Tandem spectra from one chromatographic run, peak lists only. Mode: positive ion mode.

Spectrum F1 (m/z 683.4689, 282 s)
223.054:13 224.056:11 271.207:12 272.209:19 279.115:19 280.117:17 281.122:12 335.176:17 336.181:33 337.183:19 453.124:11 454.130:33 455.130:33 509.189:34 510.189:134 511.195:199 565.249:17 566.248:89 567.257:188 621.315:42 622.316:200 623.319:999

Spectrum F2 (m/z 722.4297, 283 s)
101.108:13 102.128:311 335.178:11 433.155:14 453.125:11 509.186:64 565.250:50 621.312:873 720.110:9 722.427:999

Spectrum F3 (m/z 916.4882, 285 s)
335.176:11 509.182:37 565.250:87 621.311:999 638.337:527 916.486:112

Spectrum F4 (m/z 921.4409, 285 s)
301.141:177 643.293:999 921.443:738

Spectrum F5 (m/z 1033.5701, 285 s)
413.268:356 621.302:9 643.294:712 1030.289:8 1033.574:999

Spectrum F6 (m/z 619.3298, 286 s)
109.102:76 339.257:999 431.141:901

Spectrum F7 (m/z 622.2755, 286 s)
215.143:61 216.146:46 223.052:188 224.055:96 242.198:29 271.206:121 272.209:145 279.115:185 280.118:152 335.177:194 336.181:222 397.061:56 398.064:57 433.155:62 434.160:89 453.123:221 454.127:319 509.185:510 510.189:999 565.248:225 566.251:846 620.332:57

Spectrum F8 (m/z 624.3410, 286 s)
223.051:85 224.054:82 225.060:62 272.211:84 273.212:64 279.114:66 280.118:100 281.121:78 335.177:44 336.182:118 337.181:110 338.185:65 435.160:57 454.126:57 455.127:193 456.134:167 510.187:151 511.191:590 512.194:999 567.254:293 568.257:946 622.332:69

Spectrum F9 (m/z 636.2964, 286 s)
323.175:33 343.216:34 453.119:118 509.182:209 601.346:136 619.305:230 621.316:999 636.300:350

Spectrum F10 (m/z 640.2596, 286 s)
223.052:31 224.055:24 271.206:21 272.210:29 273.213:18 279.114:30 280.119:34 281.121:20 335.177:32 336.181:47 337.185:36 453.121:22 454.128:56 455.131:60 509.186:38 510.190:168 511.193:234 566.254:98 567.256:268 621.330:21 622.316:146 623.318:999

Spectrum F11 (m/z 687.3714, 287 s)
627.315:999 627.388:10 627.450:14 643.288:11 645.322:145 646.300:317 687.374:68

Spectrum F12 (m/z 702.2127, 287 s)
207.030:25 221.083:13 223.062:134 266.999:86 281.051:151 297.082:88 315.095:31 341.018:257 355.071:519 371.102:577 415.033:13 429.089:426 445.120:398 463.134:23 503.113:21 519.135:37 643.293:62 644.294:139 651.149:16 667.179:150 685.193:31 702.215:999

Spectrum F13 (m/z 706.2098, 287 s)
223.065:56 225.064:50 343.019:74 345.020:77 355.072:73 357.066:174 358.071:101 359.075:79 371.105:67 373.101:184 374.095:76 375.094:70 431.089:139 432.088:102 433.082:112 446.115:55 447.119:128 448.117:60 449.118:109 646.285:68 671.182:70 706.206:999

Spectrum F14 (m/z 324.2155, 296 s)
79.057:15 86.099:20 113.057:23 131.071:10 149.023:630 205.086:237 242.252:26 279.163:469 289.196:43 307.223:37 324.218:999

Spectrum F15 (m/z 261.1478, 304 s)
98.975:999 99.977:386 139.995:196 140.005:442 141.005:219 160.001:326 160.032:466 200.017:156 200.067:104 201.026:626 201.056:261 201.190:104 220.097:273

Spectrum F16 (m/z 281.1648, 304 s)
93.032:12 94.036:12 121.029:33 122.031:33 123.034:43 127.084:12 149.023:614 150.026:813 151.028:999 161.039:11 205.084:69 206.088:82 207.091:214 281.166:283

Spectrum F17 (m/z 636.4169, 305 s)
88.113:62 184.070:17 225.040:30 253.189:19 257.189:43 269.188:21 281.101:27 281.130:21 303.146:24 333.173:14 351.171:12 382.271:40 507.174:55 510.187:17 563.206:36 563.227:73 563.248:67 601.285:27 619.161:19 619.297:999 619.401:22 636.423:606

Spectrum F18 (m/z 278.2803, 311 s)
65.039:60 98.976:222 116.983:24 121.028:83 149.023:999 158.011:368 159.036:14 205.088:296 218.032:49 218.066:53 232.167:25 243.088:34 243.120:17 243.126:34 261.224:27 261.246:62

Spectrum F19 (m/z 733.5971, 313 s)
184.073:222 675.544:999 733.594:205

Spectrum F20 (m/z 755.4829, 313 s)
184.074:20 185.076:8 514.460:48 572.470:9 638.449:138 696.480:15 697.524:500 698.535:11 753.143:7 755.489:999

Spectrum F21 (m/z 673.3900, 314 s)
59.059:327 184.072:999

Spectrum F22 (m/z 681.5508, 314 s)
59.062:7 215.135:6 335.183:6 468.468:17 474.463:10 492.477:10 498.488:106 509.181:37 509.210:7 565.224:5 565.252:13 621.235:5 621.308:120 622.479:235 664.452:11 681.549:999

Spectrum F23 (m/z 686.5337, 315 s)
113.130:17 149.023:254 167.033:74 184.073:155 205.085:61 261.151:51 279.158:270 296.187:20 391.283:999 408.314:37 514.454:122 570.276:10 616.202:11 626.307:36 638.435:59 638.460:115 645.286:22 645.324:22 669.453:30 675.550:499 686.527:266

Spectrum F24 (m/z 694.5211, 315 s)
280.260:9 346.018:8 407.262:11 415.256:10 416.286:20 448.792:15 474.461:18 474.480:28 492.475:59 579.531:799 596.464:9 654.417:25 654.450:11 664.954:9 664.982:36 677.492:14 692.304:38 694.517:999

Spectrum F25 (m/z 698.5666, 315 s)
146.981:21 514.459:129 515.462:522 638.451:147 639.455:999 696.313:19

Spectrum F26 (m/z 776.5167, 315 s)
184.073:138 386.391:23 444.205:15 503.285:24 503.297:16 504.297:12 592.447:26 593.445:42 593.469:30 638.431:18 674.337:14 675.525:14 675.556:14 692.375:14 697.508:68 697.551:9 714.500:28 717.413:19 717.473:14 758.563:10 774.039:20 776.512:999

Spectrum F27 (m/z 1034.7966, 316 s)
413.254:34 413.273:56 414.276:51 559.490:26 638.448:230 643.272:98 643.328:42 644.293:265 697.493:175 697.529:940 1034.782:999

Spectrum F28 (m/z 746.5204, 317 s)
184.073:180 219.178:103 220.178:56 391.296:63 634.349:50 686.417:31 688.558:21 690.421:58 698.545:21 711.567:85 713.469:11 714.495:999

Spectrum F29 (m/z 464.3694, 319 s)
74.097:999 88.112:36 109.102:40 149.020:101 167.033:35 171.139:29 253.129:35 259.122:35 343.011:68 343.035:41 391.279:33 418.371:45 429.108:34 429.380:102 431.083:114 434.235:46 446.361:35 446.404:58 447.117:143 447.317:58 447.341:114 447.361:338

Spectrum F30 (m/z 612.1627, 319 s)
207.032:106 223.063:274 248.992:13 265.022:24 267.001:62 281.051:865 297.084:657 299.060:108 355.072:905 371.107:63 373.081:79 415.048:15 487.073:17 505.088:19 595.139:275 595.318:19 595.373:17 612.166:999

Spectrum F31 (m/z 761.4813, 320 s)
184.073:216 185.077:58 186.078:20 219.174:97 444.223:17 472.786:12 540.471:34 632.345:31 664.451:18 664.477:38 680.437:12 685.553:11 688.399:44 701.990:14 702.565:158 703.567:999 723.546:119 731.530:78 744.462:32

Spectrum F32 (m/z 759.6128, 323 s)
184.074:217 683.551:11 701.562:999 759.604:313

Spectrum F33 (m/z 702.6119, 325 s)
86.097:15 124.999:34 184.073:999 185.076:322 684.553:95 700.324:51

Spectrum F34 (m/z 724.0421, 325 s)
146.983:26 500.492:26 540.476:739 541.480:208 664.470:999 665.472:417 721.249:15 724.044:87

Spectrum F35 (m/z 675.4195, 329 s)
125.001:13 184.073:916 617.175:14 657.540:39 675.424:999

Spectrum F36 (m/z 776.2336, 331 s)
147.065:11 149.044:10 207.031:16 221.085:13 223.063:74 266.999:54 281.052:184 297.082:78 315.098:7 341.019:156 355.071:411 371.102:500 389.113:36 415.037:30 429.090:255 445.122:295 503.109:192 519.140:73 717.452:6 725.166:14 741.198:226 776.235:999

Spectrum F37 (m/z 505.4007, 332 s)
59.062:450 149.024:21 167.038:11 443.272:35 447.403:18 470.376:27 470.393:27 487.319:37 505.399:999

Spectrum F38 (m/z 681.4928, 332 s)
59.063:56 219.175:413 279.114:29 282.051:22 291.192:26 335.185:39 453.130:54 509.178:111 509.198:86 520.171:44 565.238:113 604.200:21 608.378:37 621.304:585 621.387:34 621.421:21 622.303:43 622.492:43 664.458:135 664.489:88 679.344:51 681.501:999

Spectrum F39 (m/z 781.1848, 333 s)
184.072:999 185.075:128 283.047:41 343.008:35 356.073:42 357.064:63 358.065:89 360.073:32 372.099:69 373.099:90 374.103:99 375.095:53 376.098:37 431.103:40 432.082:91 447.115:50 448.127:51 449.115:48 508.098:32 640.503:87 746.188:102 746.213:55

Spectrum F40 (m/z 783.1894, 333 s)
184.073:66 185.074:9 186.073:11 504.432:12 652.459:20 652.488:7 711.548:15 712.563:23 723.523:6 723.563:26 724.521:6 725.554:8 748.225:17 769.479:8 769.503:9 783.193:999

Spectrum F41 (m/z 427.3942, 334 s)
55.053:13 57.071:67 59.066:20 71.088:50 105.032:39 121.102:121 139.109:154 149.100:41 185.118:999 297.238:80 315.257:165 324.316:61 341.134:110 344.975:16 383.175:75 383.194:33 410.378:51 410.401:17 410.421:51

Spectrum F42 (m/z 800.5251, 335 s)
184.071:23 595.469:11 617.451:108 741.444:119 742.542:19 800.526:999

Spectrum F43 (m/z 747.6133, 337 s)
184.072:368 469.326:12 689.560:999 729.594:12

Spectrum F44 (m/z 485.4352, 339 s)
59.062:326 88.108:9 357.310:28 409.283:40 450.438:52 468.421:32 468.448:64 485.431:999

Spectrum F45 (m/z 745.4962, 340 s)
163.109:40 163.124:11 184.072:72 203.133:12 219.173:819 310.305:13 310.316:9 311.314:48 429.361:10 642.410:17 653.466:26 672.384:28 672.420:48 686.549:13 713.499:31 713.567:9 714.554:13 727.504:27 728.479:159 730.508:9 741.549:27 745.491:999

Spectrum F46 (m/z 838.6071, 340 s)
184.072:82 577.527:19 578.524:113 753.528:35 780.553:999 838.605:289

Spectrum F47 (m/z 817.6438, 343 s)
179.108:13 184.072:97 219.173:97 364.189:16 576.273:30 601.524:11 688.394:51 730.542:999 744.455:56 759.563:43 759.592:25 800.523:24 806.497:18 817.654:184

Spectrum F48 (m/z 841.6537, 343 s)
184.073:141 579.527:14 579.542:24 581.546:79 581.572:17 607.508:31 625.507:21 725.573:15 731.552:15 752.504:19 754.542:999 756.537:15 781.409:25 782.474:20 782.490:30 782.534:92 782.594:25 783.574:430 819.533:16 824.508:12 824.542:28 841.651:353

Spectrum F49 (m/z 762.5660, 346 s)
184.073:118 621.488:215 704.527:39 762.564:999

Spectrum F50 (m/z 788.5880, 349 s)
184.073:135 730.540:999 788.592:527

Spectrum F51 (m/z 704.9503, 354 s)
86.097:38 104.107:10 125.000:92 166.062:16 184.073:999 184.962:19 185.075:447 503.501:15 627.493:13 686.568:157 702.333:72

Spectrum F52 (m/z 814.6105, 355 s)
184.072:110 756.554:999 814.608:341

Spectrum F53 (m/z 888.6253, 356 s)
184.074:28 341.304:53 342.303:11 342.314:17 546.516:17 583.326:20 627.539:207 628.536:999 757.551:28 830.574:631 870.648:24

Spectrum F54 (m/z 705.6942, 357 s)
86.097:19 125.000:44 184.073:999 185.076:576 186.077:299 687.573:112 703.333:67

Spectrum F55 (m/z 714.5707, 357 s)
125.002:11 184.072:302 502.511:12 542.490:216 573.485:702 666.484:293 667.510:13 679.496:11 703.576:999 704.584:50

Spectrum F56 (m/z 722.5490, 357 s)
184.069:19 280.267:10 346.014:7 462.796:16 502.498:59 520.495:8 520.518:52 581.529:10 631.018:5 682.463:20 693.018:64 693.533:15 720.245:8 722.549:999

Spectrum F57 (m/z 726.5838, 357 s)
521.516:20 542.491:109 543.495:556 666.487:119 667.489:999 724.233:23

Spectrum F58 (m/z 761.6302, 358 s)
184.073:227 703.577:999

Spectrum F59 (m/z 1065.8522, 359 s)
184.072:113 542.475:20 619.460:42 666.480:79 701.339:17 703.577:999 704.570:35 704.606:17 725.556:531 725.611:30 726.530:17 726.549:11 743.471:23 1062.954:14 1065.855:516

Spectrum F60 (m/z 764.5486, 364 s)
184.072:134 337.276:31 579.538:30 623.504:544 705.489:10 706.540:654 725.557:19 745.505:9 751.585:10 764.542:999

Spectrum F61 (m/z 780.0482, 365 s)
124.999:25 146.982:22 184.073:999 573.466:15 574.492:62 595.448:17 595.483:35 596.470:306 597.481:46 719.456:20 720.465:258 721.471:64 725.560:15 728.516:12 752.607:11 756.566:14 777.088:17 778.017:12 778.058:35 778.098:31 778.529:17 780.050:60

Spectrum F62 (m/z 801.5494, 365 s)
184.072:489 185.081:21 219.174:999 502.280:34 502.318:78 502.338:28 599.509:29 618.502:36 618.536:20 661.401:45 742.504:59 742.531:45 783.646:49 784.531:125 784.555:37 798.574:98 799.048:33 799.103:21

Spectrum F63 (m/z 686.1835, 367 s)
113.131:10 149.023:53 167.035:18 205.089:23 207.031:37 223.063:109 265.030:8 266.997:37 279.163:54 281.051:206 297.084:106 341.013:28 341.029:9 355.070:599 371.104:376 373.084:43 391.290:101 415.034:9 429.091:129 445.123:12 447.097:16 686.183:999

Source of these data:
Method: positive mode QTOF
Run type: pooled QC
Dataset: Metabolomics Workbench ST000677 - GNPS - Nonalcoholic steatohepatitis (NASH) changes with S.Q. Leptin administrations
